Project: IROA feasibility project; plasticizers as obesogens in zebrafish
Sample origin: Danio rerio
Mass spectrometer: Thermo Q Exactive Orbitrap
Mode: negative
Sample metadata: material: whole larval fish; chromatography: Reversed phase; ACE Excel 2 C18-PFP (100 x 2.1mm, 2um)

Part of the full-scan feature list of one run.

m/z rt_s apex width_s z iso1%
263.939 169 2.1e4 4 - -
88.902 169 1.1e5 1 - -
240.928 170 9.8e4 263 - -
346.056 170 2.2e4 5 - -
308.915 170 2.3e4 6 - -
344.880 171 2.0e4 1 - -
256.955 172 5.7e4 240 - -
89.074 172 1.5e5 1 - -
88.899 172 1.2e5 2 - -
92.007 172 6.5e4 25 - -
230.975 173 2.1e4 5 - -
226.928 174 1.9e4 3 - -
238.877 174 2.9e4 1 - -
100.988 174 8.6e4 9 - -
144.975 174 2.9e4 18 - -
88.901 175 9.3e4 1 - -
88.899 175 8.8e4 3 - -
302.899 175 2.3e4 2 - -
161.045 176 6.7e4 4 - -
418.904 177 1.2e5 250 - -
219.893 178 2.5e4 2 - -
196.941 178 2.1e4 2 - -
88.901 178 1.3e5 1 - -
150.962 178 3.1e4 40 - -
127.015 179 2.2e4 2 - -
88.901 179 1.4e5 1 - -
440.885 179 2.0e4 6 - -
340.937 180 2.5e4 10 - -
88.899 180 1.4e5 2 - -
346.056 182 2.9e4 5 - -
258.971 183 2.1e4 1 - -
160.918 184 2.3e4 2 - -
89.076 184 9.4e4 2 - -
157.979 184 2.2e4 4 - -
89.075 185 1.6e5 4 - -
88.899 185 1.5e5 3 - -
115.999 186 2.1e4 6 - -
88.902 187 6.6e4 3 - -
180.052 187 4.0e4 5 - -
89.011 187 1.4e5 4 - -
330.922 188 1.9e4 3 - -
299.859 188 2.0e4 1 - -
112.989 188 2.0e4 4 - -
136.932 188 2.0e4 3 - -
94.980 188 1.9e4 4 - -
134.036 189 2.1e4 4 - -
89.077 189 2.8e4 3 - -
321.048 189 9.0e4 5 - -
88.899 190 1.4e5 3 - -
156.962 191 2.8e4 21 - -
236.079 191 2.3e4 4 - -
197.031 191 2.3e4 4 - -
88.901 191 1.0e5 2 - -
308.930 191 1.9e4 1 - -
194.068 192 2.8e4 4 - -
160.918 192 2.0e4 3 - -
286.933 193 2.0e4 5 - -
302.051 193 1.2e5 5 1 15
88.901 193 8.0e4 1 - -
89.076 194 8.7e4 1 - -
432.039 194 2.2e4 2 - -
149.009 195 2.1e4 1 - -
219.893 195 2.5e4 2 - -
342.043 195 4.6e4 5 - -
224.963 195 3.6e4 34 - -
310.931 195 2.2e4 3 - -
100.988 197 8.9e4 21 - -
89.076 197 1.3e5 2 - -
352.931 198 1.9e4 4 - -
265.049 198 5.3e4 5 - -
88.901 199 1.3e5 2 - -
219.893 199 2.2e4 2 - -
211.981 200 1.9e4 1 - -
362.050 200 4.0e4 5 - -
263.939 200 2.2e4 6 - -
88.899 201 1.6e5 2 - -
88.901 202 1.5e5 1 - -
229.963 202 2.1e4 5 - -
136.932 203 2.1e4 2 - -
148.954 204 5.4e4 124 - -
210.972 204 4.0e4 5 - -
298.064 204 3.4e4 5 - -
316.044 204 5.9e4 4 - -
310.025 204 2.5e4 3 - -
244.045 204 2.0e4 5 - -
119.947 204 1.9e4 6 - -
292.044 204 1.9e4 2 - -
212.967 205 2.6e4 5 - -
248.054 205 8.8e4 5 1 10
322.061 205 3.2e4 4 - -
148.990 205 2.5e4 4 - -
360.033 205 2.4e4 4 - -
384.032 205 2.1e4 2 - -
132.995 205 7.3e4 6 - -
88.899 205 1.4e5 1 - -
219.893 205 2.8e4 3 - -
248.087 206 3.1e4 4 - -
231.978 206 3.3e4 3 - -
238.878 206 2.9e4 1 - -
198.894 207 2.8e4 3 - -
100.988 207 9.3e4 15 - -
298.916 207 3.9e4 10 - -
203.983 207 1.9e4 1 - -
88.901 207 1.1e5 2 - -
238.877 209 2.2e4 2 - -
231.932 209 1.9e4 1 - -
89.076 210 1.0e5 3 - -
144.945 210 2.0e4 4 - -
446.899 210 2.3e4 5 - -
290.947 211 3.0e4 25 - -
308.914 211 2.4e4 2 - -
219.893 211 2.0e4 2 - -
310.932 211 2.2e4 2 - -
196.941 211 1.9e4 2 - -
89.011 212 1.3e5 2 - -
117.114 212 1.9e4 1 - -
120.002 213 2.1e4 2 - -
308.914 213 2.1e4 1 - -
128.980 214 8.9e4 254 - -
179.045 215 3.4e4 4 - -
88.901 215 1.0e5 1 - -
268.032 215 3.3e4 4 - -
224.042 216 2.1e4 3 - -
246.025 216 3.8e4 5 - -
314.037 216 7.1e4 5 - -
93.008 216 3.8e4 111 - -
181.056 216 2.1e4 2 - -
102.948 216 1.9e4 1 - -
100.988 217 6.6e4 1 - -
213.038 217 2.1e4 2 - -
321.048 217 5.3e4 5 - -
226.928 218 2.2e4 2 - -
127.040 219 3.1e4 4 - -
157.979 219 2.2e4 2 - -
136.932 219 2.0e4 1 - -
144.923 220 3.1e4 11 - -
308.914 220 2.3e4 3 - -
100.988 221 1.0e5 5 - -
530.878 221 2.7e4 4 - -
160.918 221 2.0e4 2 - -
89.077 222 3.4e4 2 - -
308.915 222 2.5e4 3 - -
328.907 222 3.1e4 15 - -
440.885 222 1.9e4 2 - -
208.947 224 3.3e4 55 - -
238.877 224 2.4e4 2 - -
208.917 225 2.8e4 5 - -
230.975 225 2.0e4 2 - -
115.999 226 2.1e4 3 - -
100.988 228 8.6e4 11 - -
118.992 228 2.5e4 61 - -
112.989 229 2.1e4 1 - -
211.981 229 1.9e4 3 - -
230.114 229 4.2e4 5 - -
157.979 229 2.1e4 2 - -
222.096 229 2.3e4 2 - -
230.975 229 2.0e4 4 - -
88.901 230 1.0e5 2 - -
78.958 230 2.9e4 3 - -
144.945 230 2.1e4 4 - -
148.943 232 2.3e4 2 - -
89.076 233 1.2e5 3 - -
263.939 233 2.7e4 6 - -
98.024 233 2.5e4 2 - -
112.989 235 2.1e4 2 - -
114.990 236 2.0e4 1 - -
160.918 236 2.5e4 10 - -
180.999 236 2.0e4 2 - -
120.002 236 2.8e4 1 - -
117.114 236 2.0e4 3 - -
88.902 237 1.1e5 2 - -
344.880 237 1.9e4 3 - -
144.945 238 2.0e4 1 - -
310.917 238 1.9e4 2 - -
299.859 238 2.1e4 1 - -
219.893 238 2.5e4 2 - -
198.894 239 2.6e4 8 - -
89.011 240 1.3e5 1 - -
374.912 240 2.4e4 5 - -
89.075 240 1.4e5 1 - -
78.958 240 2.2e4 2 - -
100.988 240 8.3e4 11 - -
117.056 241 5.8e4 5 - -
258.971 241 2.1e4 2 - -
196.921 241 6.7e4 255 - -
92.007 242 6.6e4 107 - -
88.899 242 1.5e5 4 - -
112.989 242 2.2e4 2 - -
136.932 243 2.1e4 3 - -
184.970 243 2.6e4 10 - -
103.999 244 1.9e4 3 - -
162.989 245 2.4e4 10 - -
229.963 246 2.2e4 4 - -
246.970 246 2.5e4 8 - -
302.899 247 2.1e4 2 - -
88.901 247 6.7e4 3 - -
88.899 248 1.3e5 1 - -
219.893 250 2.1e4 3 - -
88.899 250 1.3e5 1 - -
78.958 250 2.5e4 5 - -
114.984 250 2.1e4 2 - -
100.988 251 8.5e4 7 - -
89.077 251 5.9e4 3 - -
89.074 252 1.1e5 1 - -
100.988 253 8.5e4 7 - -
302.899 254 2.1e4 6 - -
162.988 254 2.1e4 2 - -
222.947 254 3.8e4 7 - -
88.902 254 4.5e4 1 - -
88.899 254 1.5e5 1 - -
219.893 255 2.3e4 3 - -
88.899 257 1.1e5 1 - -
89.074 257 1.1e5 1 - -
115.999 257 2.0e4 3 - -
313.946 257 2.0e4 1 - -
120.002 258 2.0e4 2 - -
222.947 259 4.0e4 24 - -
89.074 260 1.1e5 1 - -
115.015 260 2.5e4 4 - -
344.880 260 2.1e4 3 - -
219.893 261 2.2e4 2 - -
100.988 261 7.8e4 3 - -
230.976 262 2.0e4 1 - -
100.985 262 2.3e4 8 - -
88.899 263 1.4e5 2 - -
198.894 263 3.0e4 2 - -
88.901 263 1.1e5 2 - -
98.024 264 2.3e4 3 - -
89.076 265 8.4e4 4 - -
530.879 265 2.6e4 6 - -
238.877 266 3.1e4 2 - -
88.899 266 1.6e5 2 - -
219.893 268 2.3e4 1 - -
88.901 268 1.5e5 2 - -
100.988 268 8.2e4 7 - -
340.937 269 2.7e4 18 - -
89.075 269 1.6e5 4 - -
88.899 270 1.4e5 1 - -
196.941 270 1.9e4 2 - -
101.007 270 2.0e4 2 - -
111.973 270 3.8e4 143 - -
117.986 271 1.5e5 311 - -
100.988 271 8.9e4 80 - -
89.076 273 1.2e5 2 - -
160.918 273 1.9e4 4 - -
248.960 274 3.6e4 4 - -
312.895 274 3.3e4 34 - -
130.014 274 2.2e4 5 - -
115.015 274 2.4e4 9 - -
216.939 275 2.0e4 7 - -
299.859 275 2.1e4 1 - -
330.922 277 2.3e4 2 - -
120.002 277 2.5e4 8 - -
131.035 278 4.6e4 5 - -
263.939 278 2.4e4 3 - -
308.914 278 2.1e4 1 - -
238.877 279 2.7e4 5 - -
322.898 280 5.1e4 236 - -
232.902 280 8.8e4 309 - -
115.999 281 2.0e4 3 - -
100.985 282 2.6e4 19 - -
130.014 282 2.4e4 1 - -
112.989 282 2.1e4 2 - -
344.880 283 2.0e4 1 - -
88.902 284 8.6e4 1 - -
198.894 285 2.3e4 4 - -
89.076 286 1.5e5 1 - -
203.983 286 2.0e4 2 - -
103.003 286 2.8e4 13 - -
229.963 288 2.0e4 5 - -
88.901 288 1.3e5 3 - -
120.002 288 2.3e4 7 - -
242.906 290 2.1e4 1 - -
148.944 290 2.1e4 1 - -
424.921 290 5.4e4 257 - -
222.936 290 2.9e4 5 - -
298.916 291 2.5e4 13 - -
180.999 291 2.1e4 2 - -
144.945 291 2.0e4 2 - -
256.902 291 2.4e4 6 - -
160.918 291 2.0e4 2 - -
440.884 292 2.3e4 5 - -
88.901 293 1.4e5 1 - -
89.076 293 1.1e5 3 - -
202.970 294 4.2e4 186 - -
144.975 295 3.3e4 26 - -
219.893 295 2.4e4 1 - -
286.933 295 1.9e4 2 - -
130.014 296 2.1e4 3 - -
308.914 297 2.2e4 3 - -
148.943 297 2.0e4 3 - -
88.899 297 1.6e5 1 - -
89.077 298 6.4e4 2 - -
196.941 299 2.0e4 3 - -
238.877 299 3.0e4 2 - -
530.879 300 2.7e4 4 - -
178.958 301 3.0e4 15 - -
230.975 301 2.0e4 4 - -
259.875 301 4.0e4 14 - -
246.944 301 3.6e4 38 - -
157.979 301 2.1e4 2 - -
198.894 302 2.6e4 8 - -
88.902 302 8.9e4 2 - -
128.959 302 2.0e4 2 - -
92.007 302 6.4e4 21 - -
299.859 303 2.0e4 3 - -
352.931 304 1.9e4 4 - -
284.917 304 5.3e4 238 - -
238.877 304 2.2e4 3 - -
89.075 305 1.2e5 1 - -
352.931 306 2.1e4 3 - -
307.928 307 5.7e4 238 - -
374.912 307 2.3e4 4 - -
89.076 308 1.2e5 1 - -
144.945 308 2.3e4 2 - -
89.076 309 1.2e5 1 - -
229.963 309 2.0e4 4 - -
88.902 310 8.9e4 2 - -
117.114 310 1.9e4 2 - -
92.007 311 6.6e4 37 - -
148.943 311 1.9e4 3 - -
352.931 312 2.0e4 2 - -
117.114 312 1.9e4 1 - -
162.988 313 2.1e4 3 - -
156.962 314 3.0e4 47 - -
313.946 314 2.1e4 2 - -
219.893 314 2.7e4 2 - -
138.965 315 5.5e4 241 - -
172.970 316 4.3e4 230 - -
118.992 316 2.4e4 28 - -
89.075 316 1.3e5 1 - -
440.884 317 2.0e4 1 - -
230.975 317 2.2e4 4 - -
114.989 318 1.9e4 1 - -
238.877 318 2.9e4 1 - -
88.902 318 7.4e4 2 - -
88.899 319 1.3e5 2 - -
334.920 319 8.2e4 240 - -
118.987 319 5.1e4 234 - -
198.894 321 2.3e4 1 - -
254.089 321 2.5e4 4 - -
298.916 321 2.9e4 13 - -
320.060 321 4.1e4 6 - -
364.051 322 2.4e4 3 - -
78.958 322 2.3e4 3 - -
84.990 323 1.3e5 393 - -
89.077 323 4.4e4 2 - -
231.978 323 2.5e4 7 - -
118.992 323 2.2e4 7 - -
330.922 324 2.2e4 2 - -
88.901 325 9.3e4 2 - -
290.933 325 2.0e4 1 - -
88.964 326 1.5e5 3 - -
144.945 326 2.2e4 3 - -
180.999 326 2.2e4 2 - -
308.930 326 2.0e4 2 - -
134.994 327 1.4e5 279 - -
157.979 328 1.9e4 5 - -
256.902 329 1.9e4 1 - -
120.002 329 2.1e4 4 - -
88.899 329 1.6e5 2 - -
89.076 331 9.7e4 4 - -
229.963 331 2.2e4 3 1 25
118.992 331 2.0e4 7 - -
298.916 332 2.4e4 3 - -
162.988 333 2.2e4 1 - -
89.075 333 1.5e5 1 - -
302.898 336 2.1e4 1 - -
88.899 336 1.3e5 3 - -
88.901 336 1.1e5 1 - -
148.943 337 1.9e4 1 - -
440.885 338 1.9e4 2 - -
89.074 338 1.2e5 1 - -
88.899 338 1.1e5 1 - -
196.941 338 2.0e4 6 - -
302.899 339 2.3e4 4 - -
222.936 341 2.6e4 11 - -
89.075 342 9.5e4 1 - -
219.893 342 2.3e4 4 - -
198.894 343 2.6e4 5 - -
231.932 343 1.9e4 1 - -
88.965 345 1.5e5 15 - -
89.010 346 1.5e5 10 - -
330.922 346 1.9e4 2 - -
88.902 346 8.9e4 2 - -
328.907 348 2.5e4 6 - -
308.915 349 2.2e4 6 - -
88.901 349 5.7e4 1 - -
103.999 349 2.6e4 20 - -
189.999 350 2.9e4 25 - -
198.894 350 2.7e4 3 - -
100.988 351 5.6e4 4 - -
89.075 352 8.9e4 3 - -
184.970 352 2.9e4 50 - -
238.877 352 2.3e4 1 - -
117.019 352 2.0e4 2 - -
89.076 353 8.5e4 2 - -
149.009 354 6.1e4 49 - -
89.010 354 1.2e5 2 - -
127.999 354 4.4e4 40 - -
